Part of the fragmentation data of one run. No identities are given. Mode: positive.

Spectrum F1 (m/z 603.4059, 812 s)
{"peak_mz": [157.1243, 207.1031, 264.1210, 342.7179, 371.2348, 383.9445, 390.2604, 435.1336, 439.1990, 442.7221, 467.2008, 469.3197, 545.3649, 589.3957, 601.4106, 601.4886, 603.4064], "intensity": [1938, 1135, 1107, 1107, 1357, 1329, 1191, 1385, 1301, 1080, 1163, 1357, 1357, 1080, 1274, 1218, 9999]}

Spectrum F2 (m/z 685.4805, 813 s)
{"peak_mz": [190.9021, 215.1389, 244.1641, 284.8236, 291.2015, 303.7140, 313.2003, 342.7142, 371.2410, 389.2556, 409.2716, 412.9194, 430.2816, 438.2941, 489.3400, 519.0589, 525.3304, 558.0093, 563.3958, 583.8916, 584.4015, 603.4280, 680.5971, 683.4449, 683.5441], "intensity": [7768, 4272, 4174, 5048, 4465, 5922, 4174, 4272, 9999, 7958, 4370, 4272, 5146, 6308, 4174, 4465, 4563, 4272, 7768, 5341, 5048, 4853, 4853, 7377, 5244]}

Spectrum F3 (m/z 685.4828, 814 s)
{"peak_mz": [101.0629, 107.9718, 117.0899, 135.1173, 273.1859, 301.7785, 321.2037, 324.2570, 342.2170, 342.7290, 345.1946, 352.2259, 379.2365, 386.2722, 409.2635, 427.8041, 438.2881, 447.2948, 487.3209, 505.3321, 525.8550, 526.3527, 564.0337, 564.3646, 614.4089, 645.6934, 679.4670], "intensity": [7260, 6303, 9999, 6025, 6161, 5888, 5888, 5751, 6440, 6161, 8354, 6576, 6161, 8217, 9452, 6850, 6576, 7670, 6440, 6576, 7260, 5888, 6025, 6161, 6161, 6025, 6440]}

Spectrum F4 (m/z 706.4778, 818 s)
{"peak_mz": [175.1338, 186.1161, 215.1412, 255.1670, 284.8074, 345.0161, 369.7876, 409.2825, 409.7722, 438.2765, 438.7766, 447.2874, 467.8248, 488.3178, 525.3336, 592.6849, 621.4141, 648.7751, 680.4550, 689.1890, 703.4470, 704.4788, 704.9751, 706.4773], "intensity": [1354, 954, 1198, 1319, 1111, 920, 886, 1423, 954, 1042, 851, 954, 1042, 886, 937, 816, 2048, 816, 920, 937, 1198, 1111, 1440, 9999]}

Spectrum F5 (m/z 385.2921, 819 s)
{"peak_mz": [165.1033, 178.1292, 178.1557, 179.1879, 182.8913, 216.9241, 296.3228, 330.2396, 383.2574, 383.3110, 383.4055, 385.2890], "intensity": [597, 958, 597, 796, 723, 669, 832, 543, 543, 2080, 633, 9999]}

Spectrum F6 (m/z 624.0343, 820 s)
{"peak_mz": [477.9892, 540.0065, 558.0175, 622.0302], "intensity": [523, 1225, 479, 9999]}

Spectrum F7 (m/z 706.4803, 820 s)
{"peak_mz": [107.9623, 175.0670, 175.1366, 186.1254, 215.1524, 233.1712, 284.8156, 285.0755, 285.8085, 302.2039, 330.2007, 340.9921, 342.2207, 371.2351, 380.2526, 438.7778, 505.3261, 556.3885, 582.9135, 585.3496, 624.2103, 671.4587, 673.8331, 679.4633, 687.6400, 696.0522, 700.8122, 701.1284, 701.1916, 704.8220, 706.4783], "intensity": [1133, 630, 1158, 1994, 695, 837, 1171, 1094, 630, 682, 630, 901, 1222, 682, 1055, 605, 656, 850, 708, 618, 630, 810, 721, 721, 630, 656, 618, 875, 721, 772, 9999]}

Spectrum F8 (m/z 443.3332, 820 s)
{"peak_mz": [107.9658, 220.0208, 236.2506, 268.1566, 279.0857, 285.8354, 289.9856, 308.1140, 316.2295, 341.1833, 357.1660, 408.3086, 440.4302, 441.3570, 443.3342], "intensity": [890, 662, 662, 849, 1449, 662, 724, 662, 704, 1097, 870, 1014, 642, 538, 9999]}

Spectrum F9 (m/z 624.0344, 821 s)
{"peak_mz": [393.9705, 455.9899, 477.9878, 540.0052, 558.0158, 622.0286], "intensity": [501, 462, 745, 1610, 513, 9999]}

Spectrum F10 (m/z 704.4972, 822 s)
{"peak_mz": [97.0596, 102.0737, 108.0897, 118.0961, 137.1070, 157.1233, 173.0790, 177.1214, 186.1247, 200.9568, 203.0642, 214.1501, 215.8046, 233.1759, 332.7002, 380.2515, 389.2465, 429.2888, 438.2842, 467.3124, 496.3251, 496.8209, 525.3400, 554.3708, 558.3563, 582.3767, 679.4608, 699.9052], "intensity": [5473, 5368, 8420, 5998, 7369, 8628, 5368, 6106, 5685, 5894, 5894, 8628, 9999, 6631, 5368, 6631, 5789, 5789, 7786, 6840, 7786, 6736, 5473, 8420, 5473, 5789, 8844, 5368]}

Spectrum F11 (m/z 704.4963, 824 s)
{"peak_mz": [158.9681, 173.1631, 175.1345, 185.1244, 190.0965, 233.1792, 264.1889, 274.1966, 313.1404, 326.9539, 352.8013, 371.1527, 371.2409, 393.2146, 409.2796, 409.7911, 447.2846, 459.7969, 467.3156, 467.8290, 497.3182, 500.3100, 505.3258, 525.8691, 554.3577, 574.3798, 620.4518, 621.4174, 652.6199, 679.4957, 690.4296, 700.8279], "intensity": [5444, 7226, 9506, 5146, 5146, 5048, 5742, 5346, 4555, 5444, 5942, 6635, 4851, 4455, 9506, 4455, 5546, 4455, 9999, 4851, 4653, 4653, 6337, 6635, 4455, 7524, 4555, 4851, 5942, 8017, 4951, 5839]}

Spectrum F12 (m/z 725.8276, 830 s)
{"peak_mz": [107.9635, 115.0728, 175.1359, 176.0664, 214.1532, 221.1439, 224.0392, 230.1450, 233.1757, 234.1872, 332.2579, 345.8677, 351.0576, 351.1136, 409.7668, 423.3694, 445.2883, 506.3375, 516.3236, 583.3848, 595.7280, 606.5655, 636.0701, 652.5180, 656.4231, 667.4681, 680.9706, 699.4743, 701.1510, 709.2246, 723.6071, 723.9949, 724.2657, 725.8261], "intensity": [1106, 2191, 1575, 1042, 1042, 1042, 979, 1319, 1999, 1234, 1021, 1064, 958, 1362, 1701, 1000, 979, 1446, 1297, 1128, 1085, 979, 1297, 958, 1319, 1277, 1064, 1255, 1191, 1128, 1128, 1170, 1064, 9999]}

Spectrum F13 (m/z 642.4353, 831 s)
{"peak_mz": [112.0776, 157.1225, 293.2062, 313.1975, 322.0412, 329.7837, 479.8400, 570.2925, 622.7717, 628.1022, 636.7155, 639.3994, 639.6920, 640.4301, 640.4591, 642.4349], "intensity": [818, 782, 1000, 763, 1000, 1000, 854, 945, 1018, 1218, 782, 1255, 763, 1400, 1363, 9999]}

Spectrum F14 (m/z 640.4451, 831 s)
{"peak_mz": [99.0855, 116.8620, 157.1219, 177.1078, 190.1699, 200.9536, 215.1643, 226.9609, 255.1572, 274.1725, 284.1678, 303.1861, 331.2451, 371.2368, 426.9220, 429.2893, 469.3049, 487.3176, 563.3841, 628.4265, 638.4894], "intensity": [6264, 5781, 9999, 5180, 5419, 5663, 5180, 7592, 6865, 5302, 6625, 6025, 5419, 5541, 5302, 7831, 5541, 5302, 6865, 6025, 6025]}

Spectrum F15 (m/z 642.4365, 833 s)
{"peak_mz": [157.1222, 158.1232, 177.1214, 188.1201, 191.0880, 219.0030, 371.2383, 405.1903, 429.2830, 455.0967, 487.3141, 567.1231, 628.4126, 628.5174, 628.7719, 630.1500, 640.7556, 642.4327], "intensity": [1067, 1678, 654, 1337, 668, 711, 825, 668, 697, 768, 939, 754, 825, 825, 683, 668, 640, 9999]}

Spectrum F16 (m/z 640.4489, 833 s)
{"peak_mz": [99.0797, 206.1328, 215.1647, 233.1798, 295.1909, 327.1044, 329.1954, 343.2442, 349.9281, 353.2312, 371.2416, 411.2623, 415.2674, 419.9730, 429.2778, 486.3586, 597.8370, 612.4556, 618.2565, 619.2020, 628.4339, 638.7874], "intensity": [6342, 8168, 7924, 5854, 8656, 6342, 6098, 7441, 7074, 5610, 6708, 6220, 5610, 6220, 7074, 6098, 7197, 9999, 8900, 6708, 9023, 5732]}

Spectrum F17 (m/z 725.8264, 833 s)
{"peak_mz": [117.0947, 173.1497, 186.1226, 191.0385, 210.0343, 352.8028, 372.2570, 380.7293, 466.3012, 467.2934, 467.3332, 496.3317, 505.3240, 553.9068, 663.8517, 679.4550, 686.7933, 687.4454, 689.4768, 698.9942, 721.1444, 723.7354, 723.7710, 724.0161, 725.8286], "intensity": [897, 1013, 1246, 797, 797, 1096, 1080, 864, 831, 797, 880, 814, 1179, 1295, 947, 997, 864, 847, 781, 831, 1163, 880, 1080, 1146, 9999]}

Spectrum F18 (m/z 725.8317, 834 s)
{"peak_mz": [117.0938, 175.1323, 206.1398, 226.9496, 233.1758, 244.1676, 282.8431, 292.2177, 313.1996, 365.2047, 380.7448, 418.7936, 458.3362, 466.8112, 468.3069, 489.3022, 496.3225, 496.8369, 563.3365, 563.3696, 582.8892, 593.3867, 611.9225, 641.4448, 641.9451, 655.0295, 668.1135, 677.3917, 721.6414, 723.5103, 725.8304], "intensity": [1061, 623, 663, 716, 1180, 610, 690, 623, 637, 663, 1167, 623, 610, 623, 849, 610, 663, 822, 637, 928, 650, 597, 955, 676, 716, 637, 663, 928, 597, 716, 9999]}

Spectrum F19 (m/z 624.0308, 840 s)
{"peak_mz": [477.9893, 540.0062, 558.0144, 622.0281], "intensity": [473, 1255, 404, 9999]}

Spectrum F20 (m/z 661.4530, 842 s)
{"peak_mz": [96.9231, 147.0029, 157.1219, 158.9677, 171.0285, 215.1530, 268.9442, 342.7162, 353.2335, 401.2611, 469.3224, 604.1064, 611.9041, 633.1813, 656.1774, 659.6998, 661.4509], "intensity": [704, 732, 975, 1246, 623, 610, 610, 664, 1152, 786, 881, 799, 651, 677, 881, 691, 9999]}

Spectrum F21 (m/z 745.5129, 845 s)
{"peak_mz": [157.1044, 175.1366, 176.1389, 184.8901, 236.0074, 244.1667, 247.1519, 258.9184, 264.1323, 273.1878, 331.2227, 340.7848, 350.2103, 389.2421, 429.2879, 438.2971, 438.7888, 439.2893, 466.1159, 480.8961, 486.3714, 493.9942, 515.3687, 534.3398, 563.3780, 621.4178, 622.4203, 640.9200, 645.2676, 675.6156, 679.4438, 729.0022, 742.3840, 743.7637, 743.9922, 745.5179], "intensity": [1978, 1562, 1458, 1458, 1492, 1701, 2221, 1597, 1632, 1528, 1458, 2257, 1597, 1735, 2500, 4098, 1562, 1597, 2118, 1839, 2221, 1666, 1805, 1458, 1909, 1492, 1528, 1909, 1597, 1875, 1666, 2395, 2290, 2359, 2951, 9999]}

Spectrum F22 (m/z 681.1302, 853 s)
{"peak_mz": [115.0761, 157.1222, 174.0836, 190.8987, 192.9140, 264.1857, 295.1907, 296.1866, 334.9116, 353.2314, 362.2428, 400.2588, 408.9094, 409.2797, 429.2819, 467.3213, 469.3283, 496.3428, 525.8597, 551.3140, 551.3583, 655.3073, 662.9260, 678.4973, 678.9989, 679.4603, 681.1281], "intensity": [1293, 1318, 1293, 1293, 1243, 1169, 1069, 1169, 1144, 1094, 1194, 1268, 1045, 1243, 1069, 1169, 1119, 1194, 1094, 1243, 1518, 1045, 1045, 1492, 1069, 1094, 9999]}

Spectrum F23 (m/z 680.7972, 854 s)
{"peak_mz": [115.0751, 157.1204, 192.9114, 204.9892, 206.1361, 216.1746, 232.1028, 254.0469, 313.2128, 357.3656, 382.2892, 400.2630, 429.2843, 440.1216, 445.1587, 487.3164, 526.8553, 536.3748, 663.4493, 675.0534, 676.4968, 677.4797, 678.4820, 680.7931], "intensity": [1072, 2262, 1119, 1119, 1381, 1572, 1024, 1048, 1096, 1143, 1214, 1072, 1096, 1334, 1334, 1214, 1334, 1453, 1596, 1072, 1642, 2954, 2500, 9999]}

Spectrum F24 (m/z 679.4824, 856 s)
{"peak_mz": [107.9802, 135.0065, 157.1215, 181.9512, 206.1420, 215.1630, 227.9737, 246.0444, 274.2003, 313.2078, 389.2708, 430.9471, 495.7672, 527.3538, 542.8820, 622.0699, 642.4567, 664.4797, 675.4623, 676.4921, 677.4322, 677.4881], "intensity": [5712, 5000, 5478, 4365, 4602, 9999, 3650, 4126, 3650, 4047, 3808, 3650, 4047, 3967, 4047, 4206, 5952, 3889, 3967, 4443, 3967, 9604]}

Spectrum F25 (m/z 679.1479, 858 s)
{"peak_mz": [117.0876, 157.1238, 158.9622, 184.8947, 185.8947, 213.1124, 215.1666, 270.9820, 295.2083, 371.2441, 411.2638, 429.2808, 487.3292, 553.0101, 661.4517, 662.4963, 671.9604, 674.6871, 676.4656, 677.4859], "intensity": [3654, 9999, 4680, 3974, 4680, 3269, 3718, 3974, 3398, 3269, 3911, 3589, 5385, 3845, 3654, 3269, 3205, 3269, 5449, 7499]}

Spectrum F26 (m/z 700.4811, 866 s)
{"peak_mz": [115.0757, 121.0985, 157.1252, 158.9657, 215.1432, 215.1636, 226.9543, 230.9867, 254.1500, 285.0069, 293.2025, 304.9870, 323.2422, 324.9153, 380.2552, 458.3332, 467.3158, 467.9829, 481.3766, 533.2780, 555.3741, 569.8757, 589.7289, 661.4479, 662.1819, 682.2329, 697.3019, 697.7908, 698.1115, 698.4898, 700.4793], "intensity": [1047, 1139, 1047, 1511, 1163, 1326, 4487, 1070, 1349, 1070, 1302, 1047, 1139, 1116, 1326, 1302, 1186, 1139, 1488, 1093, 1047, 1557, 1488, 1279, 1465, 1139, 1116, 1139, 1139, 1047, 9999]}

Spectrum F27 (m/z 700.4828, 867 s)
{"peak_mz": [115.0759, 157.1267, 170.0308, 206.1435, 215.1684, 227.9550, 230.0110, 271.9591, 296.1923, 331.1950, 341.2778, 362.8746, 428.2315, 429.2858, 448.0091, 482.5656, 515.4193, 527.8188, 562.7202, 574.3820, 642.4463, 657.1936, 680.7945, 686.8367, 694.0429, 698.0123, 698.4880, 700.4852], "intensity": [1548, 1303, 994, 944, 1499, 700, 912, 749, 1059, 1287, 700, 717, 847, 1368, 765, 1075, 1026, 700, 717, 1026, 733, 863, 765, 684, 700, 749, 1596, 9999]}

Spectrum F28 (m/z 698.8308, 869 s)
{"peak_mz": [99.0782, 107.9686, 117.0916, 139.0776, 157.1251, 158.9655, 170.0283, 215.1698, 226.9526, 241.8343, 245.0107, 299.0662, 342.2250, 342.7354, 429.2740, 540.0284, 612.9004, 654.4162, 659.0216, 695.7404], "intensity": [5082, 4917, 4084, 4333, 7001, 9999, 3999, 4834, 7499, 4250, 4333, 4084, 5248, 3999, 5751, 4084, 3916, 4084, 4084, 4167]}

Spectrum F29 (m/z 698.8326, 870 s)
{"peak_mz": [109.1006, 117.0937, 157.1237, 158.9616, 186.1318, 190.9056, 206.1425, 215.1610, 226.9525, 227.9691, 238.9029, 257.1159, 273.2097, 293.2225, 353.2363, 399.0047, 405.0261, 429.2989, 459.3014, 488.3141, 609.4561, 679.6006, 687.4941, 695.2441, 695.4960], "intensity": [4887, 3776, 8886, 7778, 8149, 4665, 4148, 4887, 9999, 3852, 4074, 3481, 4741, 5629, 3481, 3408, 3554, 4370, 3332, 3776, 3999, 4887, 6591, 5039, 3703]}

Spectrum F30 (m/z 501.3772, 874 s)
{"peak_mz": [106.9637, 119.0877, 132.9822, 135.0928, 149.0588, 161.0109, 162.0251, 197.0338, 216.9248, 226.9586, 230.1437, 232.8964, 254.9471, 285.8235, 298.9351, 299.1278, 316.0124, 325.2133, 325.3281, 345.2451, 365.0499, 418.1598, 419.9442, 427.3174, 434.0082, 435.0868, 435.2491, 457.2986, 482.3904, 499.3355, 501.3776], "intensity": [498, 1030, 532, 598, 1096, 631, 748, 631, 731, 615, 498, 532, 665, 532, 548, 498, 598, 648, 548, 565, 698, 532, 615, 532, 498, 498, 731, 498, 631, 714, 9999]}

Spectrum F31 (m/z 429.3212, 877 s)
{"peak_mz": [104.9905, 135.0048, 158.9639, 198.0994, 226.9501, 226.9722, 228.0649, 232.9751, 241.1255, 271.2240, 327.0999, 328.2599, 345.2376, 355.2075, 371.2394, 412.3074, 427.3051, 427.3445, 429.3221], "intensity": [742, 781, 2812, 976, 2519, 625, 781, 664, 723, 898, 586, 1191, 449, 664, 1016, 1133, 1543, 3144, 9999]}

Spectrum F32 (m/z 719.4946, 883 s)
{"peak_mz": [157.1239, 177.1208, 185.1391, 206.1375, 210.9686, 215.1658, 226.9481, 228.0949, 244.9821, 345.0302, 345.2575, 371.2431, 410.7610, 411.2717, 420.2863, 565.8818, 573.3867, 587.5458, 640.4181, 669.4528, 698.4631, 700.1473, 700.4896, 700.8320, 703.7328, 716.7272, 717.9105, 719.4957], "intensity": [1660, 1358, 944, 2434, 925, 1227, 1603, 1056, 1094, 962, 944, 1227, 925, 1056, 868, 1076, 1056, 1000, 868, 1094, 962, 1189, 905, 905, 887, 1038, 1094, 9999]}

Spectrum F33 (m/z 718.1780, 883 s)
{"peak_mz": [107.9659, 157.1265, 158.9656, 170.0356, 175.0388, 215.1693, 242.9336, 283.2621, 293.2022, 308.0634, 316.6810, 329.1402, 347.2184, 352.8109, 371.2609, 411.3097, 429.2760, 588.0332, 651.3228, 671.4781, 716.4730], "intensity": [7011, 7919, 7402, 5712, 7270, 9999, 7011, 5844, 6235, 7143, 6103, 6235, 5454, 5585, 5844, 7660, 6752, 6620, 6103, 5585, 6362]}

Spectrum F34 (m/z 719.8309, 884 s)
{"peak_mz": [157.1425, 175.1322, 194.0058, 206.1438, 235.1551, 317.1486, 344.0770, 354.2477, 371.2474, 418.9817, 458.3242, 491.9613, 516.7836, 548.8453, 633.0158, 655.4434, 681.4890, 690.9566, 702.7300, 718.1558, 719.8268], "intensity": [1128, 1012, 934, 1557, 2043, 1128, 895, 1012, 1167, 895, 1051, 1031, 895, 934, 1284, 1031, 1167, 914, 953, 973, 9999]}

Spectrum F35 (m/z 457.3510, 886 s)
{"peak_mz": [156.0144, 174.0950, 176.1520, 182.9009, 185.8899, 190.8997, 199.0865, 207.0785, 240.1930, 254.0469, 256.9175, 275.0788, 309.1332, 343.2321, 371.2277, 386.9944, 417.1708, 418.1795, 455.1936, 455.3429, 457.3518], "intensity": [751, 706, 1059, 905, 1258, 662, 1059, 684, 861, 1016, 905, 706, 883, 1390, 706, 706, 684, 706, 1037, 596, 9999]}

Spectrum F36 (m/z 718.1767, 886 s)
{"peak_mz": [90.9725, 157.1246, 173.1562, 175.0312, 177.1183, 206.1380, 226.9583, 233.1755, 235.1618, 255.1564, 261.1713, 317.1025, 343.2395, 371.2361, 391.2579, 411.7618, 420.2699, 481.2145, 507.3352, 594.9061, 622.7627, 640.9419, 643.4586, 661.4465, 705.8408, 715.4489], "intensity": [4357, 4187, 4443, 4101, 7177, 9999, 4956, 4357, 5126, 4443, 4614, 4870, 4101, 4443, 4357, 4785, 5639, 4187, 6323, 4101, 5556, 4699, 4614, 5297, 5214, 4272]}

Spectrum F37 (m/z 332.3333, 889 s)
{"peak_mz": [91.0531, 92.0597, 129.9879, 136.1147, 138.9035, 155.1257, 160.1153, 165.1174, 199.9974, 210.0532, 240.2718, 241.2722, 242.2801, 275.1217, 288.1769, 289.1507, 290.2211, 314.1396, 332.3333], "intensity": [3567, 529, 870, 614, 631, 853, 631, 887, 546, 597, 8617, 1638, 580, 529, 751, 682, 751, 631, 9999]}

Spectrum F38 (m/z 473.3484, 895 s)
{"peak_mz": [132.9865, 135.0024, 167.0410, 170.0306, 172.9755, 184.8872, 199.0331, 200.9610, 218.9221, 219.0871, 236.9897, 237.9987, 240.0633, 250.0480, 267.0218, 268.9995, 275.1051, 311.2045, 316.1674, 321.1055, 345.2399, 407.1707, 407.2142, 408.3079, 469.4471, 471.2296, 471.3667, 473.3468], "intensity": [660, 951, 641, 854, 971, 1106, 990, 602, 796, 641, 660, 583, 641, 641, 1009, 718, 583, 699, 1029, 602, 660, 699, 544, 660, 699, 912, 3650, 9999]}

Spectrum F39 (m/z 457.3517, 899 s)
{"peak_mz": [104.0077, 110.0858, 132.9865, 139.0701, 170.0355, 172.0083, 181.0001, 181.9600, 184.0060, 184.9792, 185.8952, 189.0152, 205.0442, 212.0423, 218.9133, 219.0075, 230.0768, 236.0485, 249.0764, 253.1226, 254.0458, 254.9840, 255.0526, 260.0209, 263.0399, 271.1483, 273.1313, 287.1540, 334.2325, 335.0953, 414.0222, 425.3276, 455.3278, 457.3496], "intensity": [778, 721, 645, 835, 588, 607, 626, 911, 683, 778, 607, 759, 759, 759, 607, 588, 873, 588, 569, 664, 474, 702, 816, 702, 1025, 702, 835, 588, 873, 569, 683, 1006, 797, 9999]}

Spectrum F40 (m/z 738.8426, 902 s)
{"peak_mz": [117.0955, 136.1076, 157.1222, 173.1587, 177.1228, 200.9807, 215.1703, 226.9518, 233.1814, 342.2076, 383.1629, 429.2842, 450.3276, 478.8289, 501.9654, 616.8413, 621.4026, 680.8391, 682.5591, 686.4695, 695.9348, 698.8622, 710.9837, 719.4624, 725.4108, 736.9793, 738.8390], "intensity": [1661, 1763, 3390, 1797, 1627, 1865, 2000, 1661, 2169, 1627, 1695, 2474, 1627, 1525, 2203, 2575, 1865, 1593, 1695, 1661, 1593, 1865, 2101, 1559, 2609, 1729, 9999]}

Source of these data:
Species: Homo sapiens
Acquired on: maXis
Material: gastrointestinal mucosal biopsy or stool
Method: organic extract, maXis
Project: Human dataset
